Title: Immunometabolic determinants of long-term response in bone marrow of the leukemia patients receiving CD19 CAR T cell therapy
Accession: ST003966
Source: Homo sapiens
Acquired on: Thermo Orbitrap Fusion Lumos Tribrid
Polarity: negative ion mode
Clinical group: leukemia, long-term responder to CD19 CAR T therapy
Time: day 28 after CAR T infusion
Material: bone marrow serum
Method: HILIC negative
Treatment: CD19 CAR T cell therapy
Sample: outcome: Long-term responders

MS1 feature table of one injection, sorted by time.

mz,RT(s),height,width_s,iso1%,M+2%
99.9258,340,2.8e5,15,-,-
160.9987,340,1.1e5,9,-,-
129.0365,340,1.0e5,10,-,-
216.8537,340,7.0e4,8,-,-
215.0731,341,4.2e5,7,11,-
116.0099,341,8.2e4,16,-,-
496.3049,341,8.0e4,5,-,-
163.0068,341,8.0e4,10,-,-
245.0932,341,7.8e4,3,-,-
254.0154,341,7.1e4,14,-,-
103.0424,341,9.3e5,10,6,4
194.9059,341,5.0e5,9,-,-
277.0053,341,3.1e5,10,-,-
581.2414,341,1.9e5,4,37,-
236.9529,341,1.5e5,8,-,-
286.9120,341,1.1e5,6,-,-
286.9508,341,7.8e4,10,-,-
117.9286,342,3.8e5,16,8,-
185.9626,342,2.8e5,13,-,-
181.0004,342,1.6e5,16,-,-
195.9058,342,7.9e4,9,-,-
510.2535,342,5.9e5,2,33,-
409.2364,342,4.6e5,3,20,-
331.1764,343,1.5e5,3,-,-
103.0469,343,8.4e4,14,-,-
293.0127,343,7.6e4,16,-,-
315.1637,343,7.6e4,2,-,-
103.0431,343,6.3e5,9,-,-
141.0921,343,1.4e5,3,-,-
272.8832,344,2.5e5,8,-,-
232.9247,344,2.3e5,8,-,-
208.9346,344,1.9e5,9,-,-
350.1084,344,1.7e5,5,-,-
294.9776,344,1.3e5,5,-,-
146.9660,344,1.1e5,10,-,-
256.9611,344,7.4e4,12,-,-
457.2365,345,9.1e5,3,26,-
427.1799,345,2.5e5,2,-,-
497.2762,345,1.8e5,3,28,-
309.0454,345,1.8e5,6,-,-
194.0456,345,1.6e5,3,-,-
306.0821,345,1.3e5,5,-,-
235.9536,345,1.3e5,9,-,-
118.9269,345,1.1e5,15,-,-
465.2496,345,9.3e4,2,-,-
213.0863,345,8.9e4,2,-,-
210.9316,345,8.9e4,7,-,-
367.1035,345,8.3e4,5,-,-
178.0510,345,9.3e5,3,9,11
73.0297,345,8.5e5,3,-,-
124.1219,345,4.7e5,6,-,-
511.3030,346,8.4e4,2,-,-
313.1195,346,8.2e4,3,-,-
548.2329,346,7.1e4,2,-,-
172.9579,346,3.2e5,10,-,-
534.2513,346,2.7e5,3,27,-
615.3695,346,2.4e5,2,-,-
499.2917,346,1.1e5,2,-,-
256.6283,346,1.1e5,2,-,-
147.0663,346,8.1e4,16,-,-
507.2239,347,7.1e5,2,27,-
179.0382,347,1.9e5,33,-,-
196.9943,347,1.8e5,9,-,-
269.1507,347,1.5e5,3,-,-
213.0381,347,1.2e5,15,-,-
263.9399,347,7.7e4,19,-,-
217.0030,347,5.5e5,18,6,-
154.0371,347,2.4e5,7,-,-
261.0292,347,1.9e5,14,-,-
111.0312,347,1.6e5,9,-,-
328.1622,347,1.4e5,2,42,-
142.9986,347,1.3e5,19,-,-
154.9474,347,1.1e5,10,-,-
234.9758,347,1.0e5,18,-,-
185.0431,348,6.5e5,15,7,-
281.0878,348,2.2e5,4,13,-
269.1355,348,1.8e5,4,-,-
294.1558,348,1.4e5,4,-,-
583.2571,348,1.2e5,4,33,-
134.0472,348,7.7e4,28,-,-
310.1872,348,1.1e6,3,14,-
266.1609,348,4.0e5,3,14,-
253.0930,348,2.1e5,4,-,-
241.0749,348,1.8e5,15,-,-
188.0929,348,1.3e5,4,-,-
320.1328,348,1.2e5,2,-,-
223.0644,348,1.1e5,4,-,-
295.1147,348,7.9e4,4,-,-
465.2497,349,1.9e5,2,-,-
103.0457,349,1.1e5,16,-,-
190.0544,349,3.4e5,4,8,-
530.3102,349,1.8e5,3,31,-
123.0200,349,1.2e5,13,-,-
188.0353,349,1.1e5,6,-,-
574.3368,349,8.8e4,3,-,-
202.9653,349,8.7e4,5,-,-
94.9807,350,3.9e5,7,-,-
587.3843,350,9.0e4,2,-,-
242.1164,350,8.1e4,4,-,-
305.0127,350,7.3e4,2,-,-
